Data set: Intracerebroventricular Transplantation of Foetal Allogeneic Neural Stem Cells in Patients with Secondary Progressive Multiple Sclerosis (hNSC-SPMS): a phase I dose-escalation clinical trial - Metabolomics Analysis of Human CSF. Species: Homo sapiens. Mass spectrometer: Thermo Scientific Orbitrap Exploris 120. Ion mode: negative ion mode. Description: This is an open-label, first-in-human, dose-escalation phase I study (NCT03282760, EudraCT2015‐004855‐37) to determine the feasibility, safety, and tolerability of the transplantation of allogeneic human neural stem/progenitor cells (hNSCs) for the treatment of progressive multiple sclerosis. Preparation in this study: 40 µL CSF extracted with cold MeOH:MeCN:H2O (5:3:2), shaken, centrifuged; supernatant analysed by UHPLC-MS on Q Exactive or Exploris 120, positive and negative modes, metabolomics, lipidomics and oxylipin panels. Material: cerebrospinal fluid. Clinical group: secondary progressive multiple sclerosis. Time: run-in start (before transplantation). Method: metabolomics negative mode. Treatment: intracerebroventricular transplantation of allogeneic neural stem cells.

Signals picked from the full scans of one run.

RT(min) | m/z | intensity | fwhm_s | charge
2.21 | 646.1309 | 7.9e4 | 2 | -
2.22 | 313.0965 | 1.3e6 | 1 | -
2.22 | 311.0629 | 5.7e5 | 1 | -
2.22 | 403.3246 | 1.7e5 | 5 | -
2.22 | 387.2936 | 1.7e5 | 2 | -
2.22 | 501.4163 | 1.6e5 | 2 | -
2.22 | 378.2938 | 1.1e5 | 3 | -
2.22 | 409.2620 | 1.1e5 | 4 | -
2.22 | 103.9567 | 9.8e4 | 2 | -
2.22 | 455.2670 | 7.3e4 | 2 | -
2.22 | 302.0223 | 4.3e5 | 2 | -
2.22 | 301.0057 | 3.1e5 | 5 | -
2.22 | 405.3043 | 2.7e5 | 4 | -
2.22 | 520.3936 | 2.5e5 | 4 | -
2.22 | 279.1965 | 2.5e5 | 1 | -
2.22 | 451.2914 | 1.6e5 | 4 | -
2.22 | 435.2784 | 1.2e5 | 3 | -
2.22 | 237.1497 | 1.1e5 | 2 | -
2.22 | 156.9910 | 1.0e5 | 2 | -
2.22 | 526.2033 | 9.6e4 | 3 | -
2.22 | 137.8919 | 8.7e4 | 2 | -
2.22 | 940.1619 | 7.3e4 | 2 | -
2.23 | 431.0327 | 1.5e6 | 1 | -
2.23 | 449.0433 | 1.5e6 | 2 | 1
2.23 | 283.1551 | 1.4e6 | 1 | -
2.23 | 517.0463 | 1.3e6 | 1 | 1
2.23 | 391.0194 | 1.2e6 | 1 | 1
2.23 | 112.9857 | 1.0e6 | 4 | -
2.23 | 463.0590 | 7.2e5 | 1 | -
2.23 | 306.1968 | 6.9e5 | 7 | -
2.23 | 241.1809 | 6.0e5 | 2 | -
2.23 | 544.0653 | 3.9e5 | 1 | -
2.23 | 377.0038 | 2.8e5 | 2 | -
2.23 | 318.9798 | 2.7e5 | 1 | -
2.23 | 385.2599 | 2.3e5 | 2 | -
2.23 | 361.2781 | 2.1e5 | 7 | -
2.23 | 701.5940 | 2.0e5 | 6 | -
2.23 | 381.0294 | 1.8e5 | 2 | -
2.23 | 153.8686 | 1.3e5 | 4 | -
2.23 | 149.0608 | 1.3e5 | 4 | -
2.23 | 612.4037 | 8.6e4 | 2 | -
2.23 | 255.2330 | 1.3e6 | 8 | -
2.23 | 375.0422 | 1.3e6 | 1 | 1
2.23 | 405.2858 | 9.9e5 | 2 | 1
2.23 | 311.2228 | 9.5e5 | 1 | 1
2.23 | 893.1560 | 8.0e5 | 6 | -
2.23 | 803.1058 | 4.7e5 | 7 | 1
2.23 | 420.1532 | 3.1e5 | 4 | -
2.23 | 381.2411 | 2.5e5 | 2 | -
2.23 | 331.0506 | 2.5e5 | 1 | -
2.23 | 339.2540 | 2.4e5 | 2 | -
2.23 | 284.9743 | 2.4e5 | 2 | -
2.23 | 391.0911 | 2.3e5 | 1 | -
2.23 | 391.2887 | 2.1e5 | 7 | -
2.23 | 381.1954 | 2.1e5 | 4 | -
2.23 | 201.9061 | 2.1e5 | 4 | -
2.23 | 617.4820 | 2.0e5 | 2 | -
2.23 | 427.1821 | 1.8e5 | 4 | -
2.23 | 391.2703 | 1.7e5 | 1 | -
2.23 | 397.2544 | 1.5e5 | 4 | -
2.23 | 744.1393 | 1.5e5 | 4 | -
2.23 | 372.2940 | 1.5e5 | 4 | -
2.23 | 401.1407 | 1.2e5 | 3 | -
2.23 | 653.3586 | 1.1e5 | 1 | -
2.23 | 138.8602 | 1.0e5 | 3 | -
2.23 | 585.5281 | 1.0e5 | 2 | -
2.23 | 374.0441 | 1.5e6 | 1 | 1
2.23 | 417.3406 | 1.1e6 | 4 | 1
2.23 | 225.0076 | 9.8e5 | 2 | -
2.23 | 240.0229 | 7.7e5 | 1 | -
2.23 | 428.8737 | 6.0e5 | 1 | -
2.23 | 669.1750 | 3.8e5 | 5 | 1
2.23 | 135.8948 | 3.3e5 | 4 | -
2.23 | 282.9949 | 2.6e5 | 2 | -
2.23 | 94.9251 | 2.0e5 | 4 | -
2.23 | 325.1638 | 1.9e5 | 2 | -
2.23 | 226.0072 | 1.8e5 | 1 | -
2.23 | 411.2336 | 1.3e5 | 4 | -
2.23 | 823.1149 | 1.3e5 | 4 | -
2.23 | 227.0046 | 1.1e5 | 2 | -
2.23 | 269.2488 | 9.0e4 | 2 | -
2.23 | 470.2863 | 8.9e4 | 2 | -
2.23 | 215.0329 | 8.9e4 | 3 | -
2.23 | 302.0270 | 8.6e4 | 1 | -
2.24 | 389.0767 | 1.3e6 | 1 | -
2.24 | 387.1637 | 1.1e6 | 1 | -
2.24 | 563.3805 | 1.0e6 | 1 | -
2.24 | 225.1496 | 7.0e5 | 2 | 1
2.24 | 339.1788 | 6.8e5 | 1 | -
2.24 | 426.0522 | 6.7e5 | 1 | -
2.24 | 435.0819 | 6.2e5 | 1 | -
2.24 | 83.0502 | 6.1e5 | 1 | -
2.24 | 449.2945 | 5.5e5 | 5 | -
2.24 | 127.0401 | 4.0e5 | 1 | -
2.24 | 473.3850 | 3.9e5 | 7 | -
2.24 | 665.4486 | 3.1e5 | 1 | -
2.24 | 525.2013 | 2.9e5 | 7 | -
2.24 | 536.3810 | 2.5e5 | 4 | -
2.24 | 101.0244 | 2.1e5 | 7 | -
2.24 | 241.2173 | 1.9e5 | 5 | -
2.24 | 535.4023 | 1.6e5 | 3 | -
2.24 | 817.1577 | 1.5e5 | 3 | -
2.24 | 501.1106 | 1.0e5 | 2 | -
2.24 | 407.2654 | 1.3e6 | 11 | 1
2.24 | 534.4094 | 1.1e6 | 4 | 1
2.24 | 243.1966 | 7.6e5 | 1 | -
2.24 | 183.1390 | 7.5e5 | 1 | -
2.24 | 403.2887 | 7.1e5 | 5 | -
2.24 | 368.2656 | 2.7e5 | 3 | -
2.24 | 269.2122 | 2.6e5 | 4 | -
2.24 | 421.2992 | 2.3e5 | 4 | -
2.24 | 171.1027 | 2.0e5 | 4 | -
2.24 | 441.2629 | 1.7e5 | 2 | -
2.24 | 929.1320 | 1.6e5 | 2 | -
2.24 | 588.3414 | 9.8e4 | 3 | -
2.25 | 451.0228 | 4.0e5 | 2 | -
2.25 | 593.3731 | 3.3e5 | 2 | -
2.25 | 389.0403 | 2.3e5 | 1 | -
2.25 | 379.2160 | 8.8e5 | 1 | -
2.25 | 136.8632 | 7.4e5 | 6 | -
2.25 | 528.0703 | 6.2e5 | 2 | -
2.25 | 376.0237 | 5.7e5 | 2 | -
2.25 | 146.9660 | 3.3e5 | 2 | -
2.25 | 602.0892 | 2.7e5 | 2 | -
2.26 | 374.0441 | 1.4e6 | 1 | -
2.26 | 317.0552 | 1.3e6 | 1 | -
2.26 | 445.2391 | 1.3e6 | 7 | 1
2.26 | 485.0201 | 1.2e6 | 2 | -
2.26 | 375.0423 | 1.0e6 | 1 | -
2.26 | 301.0411 | 9.6e5 | 1 | -
2.26 | 421.1483 | 9.4e5 | 6 | 1
2.26 | 225.0620 | 6.9e5 | 1 | -
2.26 | 125.9002 | 4.5e5 | 3 | -
2.26 | 645.1303 | 2.6e5 | 3 | -
2.26 | 507.0307 | 2.4e5 | 2 | -
2.26 | 216.8538 | 3.8e5 | 2 | -
2.26 | 119.9470 | 3.5e5 | 10 | -
2.27 | 126.9647 | 7.4e5 | 31 | -
2.27 | 302.9851 | 6.6e5 | 2 | -
2.27 | 265.1480 | 4.7e5 | 10 | -
2.27 | 82.9541 | 3.6e5 | 9 | -
2.27 | 161.9136 | 3.2e5 | 4 | -
2.27 | 125.8991 | 3.2e5 | 2 | -
2.27 | 87.0088 | 2.6e5 | 2 | -
2.27 | 366.2222 | 1.3e6 | 2 | -
2.27 | 417.3222 | 4.2e5 | 2 | -
2.27 | 275.0364 | 4.1e5 | 6 | -
2.27 | 326.1877 | 2.5e5 | 8 | -
2.28 | 123.9021 | 9.7e5 | 17 | -
2.28 | 226.9869 | 7.2e5 | 1 | -
2.28 | 527.0208 | 3.9e5 | 1 | -
2.28 | 391.2888 | 2.2e5 | 2 | -
2.28 | 225.7957 | 1.3e5 | 4 | -
2.28 | 471.0795 | 1.2e6 | 1 | -
2.28 | 453.0913 | 1.2e6 | 1 | -
2.28 | 581.1042 | 1.2e6 | 1 | -
2.28 | 507.0123 | 1.0e6 | 2 | -
2.28 | 509.0095 | 9.2e5 | 1 | 1
2.28 | 539.0925 | 7.6e5 | 3 | 1
2.28 | 503.0689 | 6.0e5 | 1 | -
2.28 | 493.1240 | 5.6e5 | 1 | -
2.28 | 479.1081 | 5.5e5 | 1 | -
2.28 | 495.0485 | 5.1e5 | 2 | -
2.28 | 581.0498 | 3.4e5 | 1 | -
2.28 | 147.9589 | 1.8e5 | 7 | -
2.28 | 174.8871 | 1.5e5 | 4 | -
2.28 | 94.9251 | 2.4e5 | 2 | -
2.29 | 523.0621 | 1.1e6 | 2 | 1
2.29 | 271.2279 | 8.6e5 | 2 | -
2.29 | 505.0515 | 6.8e5 | 1 | -
2.29 | 575.0701 | 5.5e5 | 3 | -
2.29 | 525.2012 | 4.3e5 | 7 | -
2.29 | 311.0630 | 2.5e5 | 2 | -
2.29 | 471.2641 | 2.2e5 | 2 | -
2.29 | 947.1816 | 1.5e5 | 4 | -
2.29 | 473.2182 | 9.8e4 | 2 | -
2.29 | 595.1018 | 9.2e5 | 1 | 1
2.29 | 301.0059 | 7.2e5 | 1 | -
2.29 | 282.9949 | 5.9e5 | 1 | -
2.29 | 242.0385 | 5.7e5 | 3 | -
2.29 | 166.9937 | 3.8e5 | 8 | -
2.29 | 465.0923 | 2.2e5 | 3 | -
2.30 | 445.0848 | 1.5e6 | 2 | 1
2.30 | 387.0973 | 1.3e6 | 1 | -
2.30 | 361.0808 | 1.3e6 | 1 | -
2.30 | 729.1416 | 9.5e5 | 3 | -
2.30 | 356.0843 | 7.3e5 | 1 | -
2.30 | 526.0910 | 6.5e5 | 1 | -
2.30 | 357.0137 | 5.6e5 | 2 | 1
2.30 | 167.0201 | 5.1e5 | 1 | -
2.30 | 619.2831 | 4.3e5 | 1 | -
2.30 | 715.1260 | 1.5e5 | 2 | -
2.30 | 84.9512 | 1.5e5 | 5 | -
2.30 | 248.5817 | 1.3e5 | 2 | -
2.30 | 118.0159 | 1.3e5 | 2 | -
2.30 | 224.8035 | 1.2e5 | 6 | -
2.30 | 463.0953 | 1.2e6 | 1 | -
2.30 | 317.0723 | 1.2e6 | 1 | -
2.30 | 639.0309 | 7.8e5 | 1 | -
2.30 | 593.1225 | 4.6e5 | 5 | 1
